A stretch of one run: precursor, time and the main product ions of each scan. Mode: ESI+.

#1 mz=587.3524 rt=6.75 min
dominant (> 50 %): 301.138, 309.203. intermediate (10–50 %): 302.146, 310.205, 301.093. minor (≤ 10 %): 309.159, 302.074, 311.179, 301.846, 311.262, 310.177, 134.984, 303.110, 184.074, 178.104, 392.010, 199.166, 465.268, 478.326.

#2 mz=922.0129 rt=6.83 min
dominant (> 50 %): 922.019. intermediate (10–50 %): 301.146. minor (≤ 10 %): 301.095, 789.994, 302.135, 226.951, 309.215, 782.583, 797.499, 313.967, 592.398, 256.823, 324.937, 166.064.

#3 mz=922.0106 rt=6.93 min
dominant (> 50 %): 922.015. intermediate (10–50 %): 301.141. minor (≤ 10 %): 146.983, 302.140, 677.977, 725.538, 783.509, 456.875, 326.960, 302.282, 735.534.

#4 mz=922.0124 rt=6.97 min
dominant (> 50 %): 922.015. intermediate (10–50 %): 301.145. minor (≤ 10 %): 146.973, 783.557, 599.495, 302.124, 206.895, 185.071, 252.138.

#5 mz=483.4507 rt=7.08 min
dominant (> 50 %): 483.447. intermediate (10–50 %): 375.162, 263.048, 212.233, 319.106, 263.029, 341.304, 214.212, 310.301. minor (≤ 10 %): 158.153, 213.234, 431.245, 264.054, 319.058, 156.178, 341.204, 261.109, 175.022, 309.202, 239.197, 158.962.

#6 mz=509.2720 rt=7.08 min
dominant (> 50 %): 509.280. intermediate (10–50 %): 453.218. minor (≤ 10 %): 335.025, 293.183, 397.155, 454.225, 354.907, 104.099.

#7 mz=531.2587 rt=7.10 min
dominant (> 50 %): 531.256. minor (≤ 10 %): 375.191, 270.093, 319.110, 98.986, 263.005.

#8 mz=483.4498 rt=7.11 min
dominant (> 50 %): 483.449. intermediate (10–50 %): 375.170, 319.100, 263.043, 212.235, 254.240. minor (≤ 10 %): 156.176, 214.223, 158.156, 341.350, 431.241, 226.260, 341.275, 130.160, 186.228, 262.979, 319.056, 310.312, 341.311, 315.261, 228.230, 159.149.

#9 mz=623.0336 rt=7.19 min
dominant (> 50 %): 623.032, 540.007. intermediate (10–50 %): 477.991, 558.010, 475.998, 455.985, 393.972, 415.975, 351.959, 413.978, 331.954. minor (≤ 10 %): 540.991, 478.984, 457.984, 333.946, 373.966, 353.950, 289.939, 287.948, 395.966, 290.932, 477.900, 349.959, 245.946, 270.980, 393.904, 125.991, 246.918, 291.938, 416.967, 602.023, 391.969, 269.934.

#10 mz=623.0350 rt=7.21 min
dominant (> 50 %): 540.007, 623.031. intermediate (10–50 %): 477.990, 558.015, 475.998, 393.963, 455.987, 415.975, 413.976, 331.952, 541.012, 351.957. minor (≤ 10 %): 353.956, 287.946, 457.980, 416.966, 333.950, 478.967, 290.927, 204.978, 395.967, 391.979, 329.952, 373.960, 311.952, 478.999, 559.031, 414.968, 334.954, 291.937, 289.949, 394.967, 352.922, 274.930, 309.958, 125.986.

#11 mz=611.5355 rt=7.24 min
dominant (> 50 %): 611.537. minor (≤ 10 %): 121.101, 212.238, 397.402, 259.206, 107.084, 382.336, 131.085, 364.321, 193.124, 609.469, 189.128, 214.215, 221.160, 171.120, 143.085, 200.956, 207.142, 149.085, 283.213, 186.155, 306.242, 223.160, 147.115, 109.094, 365.345, 161.062, 349.213, 397.314, 135.118, 172.121, 271.201, 153.126, 305.180, 133.101, 189.092.

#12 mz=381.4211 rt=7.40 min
dominant (> 50 %): 381.420. intermediate (10–50 %): 213.234. minor (≤ 10 %): 186.215, 378.960, 296.295, 325.323.

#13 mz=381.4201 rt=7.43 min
dominant (> 50 %): 381.416. intermediate (10–50 %): 213.231. minor (≤ 10 %): 214.229, 241.264, 186.220.

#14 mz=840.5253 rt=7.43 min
dominant (> 50 %): 146.981, 184.069. intermediate (10–50 %): 782.565, 723.491, 723.464, 783.574, 185.077, 577.518, 599.503, 597.497, 721.487, 780.566, 724.469. minor (≤ 10 %): 598.479, 226.945, 780.526, 553.254, 781.558, 147.982, 187.062, 601.523, 467.272, 600.505, 200.944, 650.491, 575.487, 380.194, 433.802, 442.305, 544.512.

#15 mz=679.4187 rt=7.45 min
dominant (> 50 %): 679.422. minor (≤ 10 %): 351.229, 184.077, 352.228, 216.919, 325.195, 351.199, 478.855, 191.005, 284.051, 401.228, 180.139.

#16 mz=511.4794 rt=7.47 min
dominant (> 50 %): 511.479. intermediate (10–50 %): 212.232. minor (≤ 10 %): 184.203, 369.387, 310.305, 214.216, 186.164, 282.271, 214.192, 370.372, 200.202, 228.224, 99.072, 184.060, 158.199, 242.250, 216.229, 320.322, 240.248, 225.100, 226.089, 375.209.

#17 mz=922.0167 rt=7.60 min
dominant (> 50 %): 922.021. intermediate (10–50 %): 146.984, 783.574, 600.504, 782.561, 599.473, 301.138, 301.106. minor (≤ 10 %): 301.201, 723.499, 677.952, 324.990, 597.462, 724.521, 805.561, 175.116, 577.532, 184.077, 723.399, 173.119, 780.548, 856.589, 784.578, 466.188, 475.182.

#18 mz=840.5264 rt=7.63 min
dominant (> 50 %): 184.073, 146.981, 782.571. intermediate (10–50 %): 723.495, 599.499, 783.573, 782.505, 600.503, 577.520, 783.433, 724.498, 186.083, 721.499. minor (≤ 10 %): 780.556, 783.510, 578.506, 780.497, 723.405, 185.081, 784.522, 542.495, 781.555, 722.452, 838.572, 577.432, 649.510, 725.578, 782.400, 109.102, 250.156, 725.512, 441.238, 467.275, 164.994, 579.509, 526.242.

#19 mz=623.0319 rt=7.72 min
dominant (> 50 %): 540.004, 623.032. intermediate (10–50 %): 477.991, 558.015, 475.992, 393.971, 455.988, 541.010, 331.953, 413.977, 415.969. minor (≤ 10 %): 351.959, 457.987, 395.956, 289.936, 475.944, 333.948, 559.007, 478.979, 371.962, 245.934, 353.954, 373.961, 329.967, 204.973, 291.935, 310.991, 269.942, 267.938, 391.979, 247.935, 311.931, 414.951.

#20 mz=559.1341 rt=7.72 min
dominant (> 50 %): 223.061, 357.055, 341.242, 112.076, 141.070. intermediate (10–50 %): 233.851, 256.971.

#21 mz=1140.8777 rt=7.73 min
dominant (> 50 %): 782.567. intermediate (10–50 %): 783.570, 723.495, 784.569, 780.556, 599.503, 146.981, 724.499. minor (≤ 10 %): 781.554, 600.502, 577.523, 721.478.

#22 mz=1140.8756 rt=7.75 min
dominant (> 50 %): 782.561. intermediate (10–50 %): 783.570, 723.504, 723.470, 146.982, 599.502, 784.574, 782.427, 600.513, 724.502. minor (≤ 10 %): 781.564, 723.393, 725.503, 722.475, 599.352, 781.447, 184.072, 780.502, 721.488, 577.523, 781.509, 832.544, 782.353, 780.555, 782.296, 783.407, 597.474, 840.495, 783.329, 784.444, 578.519, 164.993.

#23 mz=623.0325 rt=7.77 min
dominant (> 50 %): 540.003, 623.032. intermediate (10–50 %): 477.993, 558.017, 475.993, 393.971, 455.992, 331.952, 415.968, 413.981, 541.002, 351.960, 457.987. minor (≤ 10 %): 291.942, 353.955, 269.935, 289.947, 287.947, 373.956, 354.941, 333.952, 125.987, 371.961, 493.999, 352.944, 290.925, 478.983, 329.960, 411.981, 456.987, 267.943, 309.947, 274.926, 208.967, 248.981, 227.991.

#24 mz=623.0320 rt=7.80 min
dominant (> 50 %): 540.008, 623.030. intermediate (10–50 %): 477.986, 393.971, 558.013, 455.984, 475.988, 541.015, 415.969, 331.953, 413.977. minor (≤ 10 %): 373.961, 457.982, 353.951, 351.964, 290.924, 391.980, 478.987, 289.939, 329.952, 349.961, 559.020, 287.944, 477.924, 557.922, 291.932, 333.951, 245.937, 393.917, 292.922, 309.946, 288.930, 352.954, 248.964, 494.003, 539.841.

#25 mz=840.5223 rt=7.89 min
dominant (> 50 %): 184.075, 146.980. intermediate (10–50 %): 599.501, 782.566, 723.494, 577.509, 185.075, 783.572, 600.508, 724.472, 721.484, 784.588. minor (≤ 10 %): 597.472, 200.951, 723.438, 579.516, 601.506, 147.970, 186.081, 725.499, 226.947, 782.441, 164.983, 780.519, 653.491, 723.403, 578.506, 649.524, 146.943, 725.438, 597.436, 778.631.

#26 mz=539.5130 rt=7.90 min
dominant (> 50 %): 539.511. intermediate (10–50 %): 212.236, 310.306. minor (≤ 10 %): 214.215, 186.225, 200.947, 311.318, 228.228, 282.279, 186.189, 218.906, 284.307, 240.270, 398.382, 213.249, 279.173, 483.212, 104.104, 213.185, 229.247, 311.211, 184.072, 238.216, 114.124, 310.247, 397.404, 199.126.

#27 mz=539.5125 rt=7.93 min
dominant (> 50 %): 539.513. intermediate (10–50 %): 212.236, 214.219, 310.311. minor (≤ 10 %): 397.416, 184.202, 200.954, 311.313, 282.278, 228.225, 256.270, 186.216, 483.247, 537.347, 168.102, 186.235, 213.243, 292.289, 264.272, 241.246.

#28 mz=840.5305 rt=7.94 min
dominant (> 50 %): 184.072, 782.568, 146.982. intermediate (10–50 %): 783.573, 723.492, 577.523, 599.497, 185.079, 724.491, 164.992, 784.576. minor (≤ 10 %): 600.517, 146.947, 780.514, 226.944, 600.491, 783.434, 780.560, 781.445, 578.520, 186.068, 840.535, 577.445, 725.493, 778.602, 778.527, 653.551, 838.656, 200.931, 781.498, 782.412, 784.508, 527.358, 837.589, 560.325, 598.492.

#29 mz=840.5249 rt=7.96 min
dominant (> 50 %): 184.073, 146.979, 782.563, 723.497. intermediate (10–50 %): 599.493, 783.577, 577.507, 724.494, 164.991, 724.530, 780.567. minor (≤ 10 %): 600.507, 597.477, 780.521, 782.459, 724.446, 722.476, 125.001, 723.357, 832.572, 601.492, 186.077, 784.557, 724.403, 723.307, 226.938, 294.939, 185.057, 838.476, 599.416, 200.952, 649.518, 725.477, 778.628, 577.363, 655.582.

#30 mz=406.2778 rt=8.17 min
dominant (> 50 %): 126.037. intermediate (10–50 %): 406.272, 128.030, 184.075. minor (≤ 10 %): 126.005, 264.267, 99.026, 125.000, 355.183, 335.165, 123.096, 125.981, 204.057, 261.122.

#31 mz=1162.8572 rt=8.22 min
dominant (> 50 %): 782.562. intermediate (10–50 %): 783.572, 184.070, 782.488, 783.518, 784.560, 723.483, 780.548, 808.584, 832.593. minor (≤ 10 %): 185.073, 761.554, 760.597, 762.594, 785.579, 833.572, 786.620, 786.510, 619.568, 760.552, 850.533, 810.627, 782.172, 881.352, 808.523, 804.545, 948.493.

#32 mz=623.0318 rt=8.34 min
dominant (> 50 %): 540.007, 623.032. intermediate (10–50 %): 558.013, 477.983, 475.998, 455.988, 393.972, 331.953, 415.972, 289.947, 541.003, 539.909. minor (≤ 10 %): 413.976, 204.971, 352.939, 333.939, 351.957, 395.967, 373.967, 559.020, 289.999, 247.928, 353.958, 226.953, 457.975, 287.944, 216.930, 291.929, 476.999, 290.931, 248.989, 478.958, 479.994, 292.928, 329.968, 332.935.

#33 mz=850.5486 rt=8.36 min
dominant (> 50 %): 146.982, 782.558. intermediate (10–50 %): 599.503, 723.494, 783.564, 724.501, 184.068, 577.503, 600.494. minor (≤ 10 %): 723.390, 597.493, 780.537, 601.509, 599.423, 781.535, 578.523, 784.564, 782.425, 598.497, 467.251, 576.503, 724.456, 785.608, 185.082, 504.332, 505.315, 724.401, 784.429, 735.482, 725.487, 324.786, 164.981, 577.340, 95.084, 200.963, 370.929.

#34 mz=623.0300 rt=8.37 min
dominant (> 50 %): 623.029, 539.999. intermediate (10–50 %): 477.986, 558.013, 455.981, 475.994, 393.966, 413.975, 291.937, 289.949, 331.941, 373.965, 541.007, 415.975. minor (≤ 10 %): 457.990, 351.956, 216.923, 478.976, 354.922, 394.970, 269.935, 395.972, 333.950, 435.959, 457.958, 414.965, 349.965, 416.967, 269.916, 540.963, 391.980, 287.942, 267.955, 267.927, 309.956, 329.955.

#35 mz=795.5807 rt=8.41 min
dominant (> 50 %): 184.073. intermediate (10–50 %): 146.981, 782.565, 655.559. minor (≤ 10 %): 723.495, 599.495, 783.555, 185.077, 780.562, 600.510, 749.516, 653.545, 625.519, 653.503, 760.589, 784.587, 735.488, 782.484, 724.485, 651.536, 104.107, 723.446, 750.462, 750.521.

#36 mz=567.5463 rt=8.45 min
dominant (> 50 %): 567.539. intermediate (10–50 %): 338.338, 212.238, 226.940. minor (≤ 10 %): 240.271, 158.969, 242.242, 426.449, 310.308, 212.163, 212.210, 214.264, 339.338, 310.352, 242.222, 214.227, 142.125, 197.967, 425.437, 340.357.

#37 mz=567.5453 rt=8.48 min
dominant (> 50 %): 567.546. intermediate (10–50 %): 158.959, 226.948, 310.315. minor (≤ 10 %): 214.251, 212.235, 339.348, 242.255, 509.248, 214.213, 240.264, 228.233, 425.235, 425.419, 249.175, 212.211, 243.240, 184.889, 510.234, 270.273.

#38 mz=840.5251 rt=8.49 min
dominant (> 50 %): 184.075, 146.981, 782.569. intermediate (10–50 %): 723.493, 599.498, 783.559, 577.517, 600.506, 226.945, 724.498, 724.472, 185.077, 782.477, 784.574, 597.486. minor (≤ 10 %): 164.991, 780.519, 837.619, 782.398, 781.556, 840.535, 186.078, 781.503, 158.965, 627.512, 838.680, 783.458, 599.446, 216.917, 578.506, 598.476, 184.021, 200.955, 336.928, 721.476, 725.444.

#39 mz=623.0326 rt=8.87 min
dominant (> 50 %): 540.002, 623.035. intermediate (10–50 %): 477.998, 455.986, 475.993, 393.971, 558.020, 216.919, 540.976, 331.948, 226.949, 413.983, 415.970, 457.981, 393.937. minor (≤ 10 %): 287.954, 289.934, 247.935, 413.944, 158.965, 351.959, 395.958, 200.951, 353.976, 349.967, 411.984, 217.931, 125.990, 371.971, 336.943, 204.976, 195.097, 415.918, 475.906, 285.952, 289.908.

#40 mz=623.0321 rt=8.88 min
dominant (> 50 %): 540.007, 623.035. intermediate (10–50 %): 477.989, 475.989, 558.019, 393.971, 413.975, 331.946, 455.983, 351.959, 226.949, 415.979, 216.922, 287.951, 289.946. minor (≤ 10 %): 125.995, 290.926, 212.917, 457.972, 245.932, 269.945, 158.969, 291.937, 333.954, 353.959, 391.987, 540.978, 292.912, 541.019, 204.977, 309.957, 539.895, 168.001, 478.986, 621.205, 248.983.

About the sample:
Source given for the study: animalia
Mass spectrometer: maXis
Preparation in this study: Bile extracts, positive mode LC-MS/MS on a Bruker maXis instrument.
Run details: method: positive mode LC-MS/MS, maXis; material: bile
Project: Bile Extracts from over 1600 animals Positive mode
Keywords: Bile Acids, Animals, Bile Salts
